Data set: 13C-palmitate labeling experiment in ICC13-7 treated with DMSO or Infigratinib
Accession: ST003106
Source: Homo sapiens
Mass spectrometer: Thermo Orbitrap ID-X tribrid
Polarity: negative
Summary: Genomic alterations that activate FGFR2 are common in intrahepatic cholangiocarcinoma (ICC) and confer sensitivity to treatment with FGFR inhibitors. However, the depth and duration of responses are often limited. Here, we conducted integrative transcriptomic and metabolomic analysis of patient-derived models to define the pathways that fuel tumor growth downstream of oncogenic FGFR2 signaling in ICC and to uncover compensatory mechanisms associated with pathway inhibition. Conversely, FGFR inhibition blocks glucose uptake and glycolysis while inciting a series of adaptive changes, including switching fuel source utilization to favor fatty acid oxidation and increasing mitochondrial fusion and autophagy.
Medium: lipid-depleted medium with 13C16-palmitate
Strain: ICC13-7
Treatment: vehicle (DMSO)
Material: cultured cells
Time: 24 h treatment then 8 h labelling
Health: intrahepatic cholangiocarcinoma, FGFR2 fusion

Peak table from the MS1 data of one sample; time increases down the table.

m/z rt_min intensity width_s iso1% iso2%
143.108 3.45 2.0e5 7 - -
261.091 3.45 1.9e5 7 - -
177.057 3.45 1.8e5 6 - -
175.098 3.45 1.8e5 5 - -
126.056 3.45 1.8e5 7 - -
145.098 3.45 1.7e5 5 - -
105.056 3.45 1.7e5 6 - -
192.026 3.45 1.6e5 5 - -
160.044 3.45 1.6e5 7 - -
171.103 3.45 1.6e5 7 - -
217.108 3.45 1.4e5 13 - -
385.195 3.45 1.3e5 11 - -
428.201 3.45 1.2e5 11 - -
201.077 3.45 1.2e5 11 - -
172.062 3.45 1.2e5 4 - -
272.136 3.45 1.1e5 11 - -
164.002 3.45 1.0e5 4 - -
169.098 3.45 1.0e5 13 - -
162.069 3.45 9.8e4 4 - -
387.175 3.45 9.8e4 9 - -
116.043 3.46 1.3e6 4 8 -
197.028 3.46 1.2e6 4 - -
117.056 3.46 1.1e6 6 5 -
115.076 3.46 9.8e5 7 - -
143.071 3.46 6.0e5 4 - -
184.020 3.46 5.4e5 4 - -
133.042 3.46 5.2e5 4 - -
141.056 3.46 4.6e5 4 - -
192.067 3.46 4.4e5 6 - -
177.032 3.46 4.3e5 3 9 -
136.892 3.46 3.6e5 11 - -
178.047 3.46 3.0e5 4 - -
189.068 3.46 2.8e5 4 - -
173.082 3.46 2.6e5 5 - -
171.057 3.46 2.6e5 4 12 -
141.924 3.46 2.4e5 18 - -
164.050 3.46 2.4e5 4 - -
192.021 3.46 2.2e5 3 - -
149.044 3.46 1.9e5 4 - -
111.009 3.46 1.7e5 4 - -
139.051 3.46 1.6e5 4 - -
187.109 3.46 1.6e5 4 - -
170.050 3.46 1.6e5 4 - -
174.105 3.46 1.3e5 18 - -
161.046 3.46 1.3e5 4 - -
157.123 3.46 1.2e5 25 - -
157.051 3.46 1.2e5 23 - -
157.073 3.46 1.2e5 3 - -
138.056 3.46 9.8e4 7 - -
212.075 3.49 9.3e5 11 - -
258.096 3.49 8.4e5 11 7 -
73.030 3.49 7.0e5 11 - -
207.069 3.49 6.1e5 18 - -
215.090 3.49 5.0e5 11 - -
296.082 3.49 3.6e5 6 - -
373.195 3.49 2.6e5 13 - -
375.175 3.49 1.8e5 13 - -
416.201 3.49 1.8e5 15 - -
332.169 3.49 1.4e5 9 - -
220.065 3.49 1.3e5 7 - -
457.227 3.49 1.2e5 13 - -
134.048 3.50 4.6e5 4 - -
137.025 3.50 2.6e5 7 - -
129.019 3.50 1.2e5 7 10 -
76.970 3.52 1.6e6 11 - -
101.061 3.52 4.3e5 3 4 -
190.054 3.52 2.4e5 7 - -
141.056 3.52 2.1e5 4 - -
95.980 3.52 1.4e5 88 - -
119.071 3.54 1.8e6 6 3 -
115.040 3.54 1.3e6 6 - -
134.895 3.54 9.9e5 4 - -
132.012 3.54 3.6e5 4 - -
137.024 3.54 3.6e5 9 - -
143.108 3.54 2.1e5 9 12 -
135.945 3.54 1.5e5 28 - -
129.056 3.54 1.0e5 7 - -
100.986 3.54 1.0e5 4 - -
172.098 3.56 1.4e5 7 12 -
184.009 3.56 1.1e5 23 - -
193.054 3.56 1.1e5 12 12 -
403.120 3.56 1.1e5 13 - -
176.043 3.56 1.1e5 23 18 -
134.895 3.57 7.6e5 4 - -
136.892 3.57 2.9e5 7 - -
159.066 3.57 1.8e5 13 - -
131.071 3.57 1.4e5 7 - -
194.906 3.57 1.2e5 4 - -
189.034 3.59 1.6e5 8 9 5
121.041 3.61 7.1e5 11 - -
129.019 3.61 1.5e5 4 - -
147.041 3.61 1.1e5 5 - -
101.061 3.63 4.3e5 7 - -
71.025 3.63 3.8e5 20 - -
192.067 3.63 3.1e5 7 - -
136.892 3.63 2.3e5 7 - -
103.040 3.63 1.4e5 9 - -
100.986 3.63 1.3e5 13 - -
129.056 3.63 1.2e5 9 - -
175.043 3.64 1.3e6 5 - -
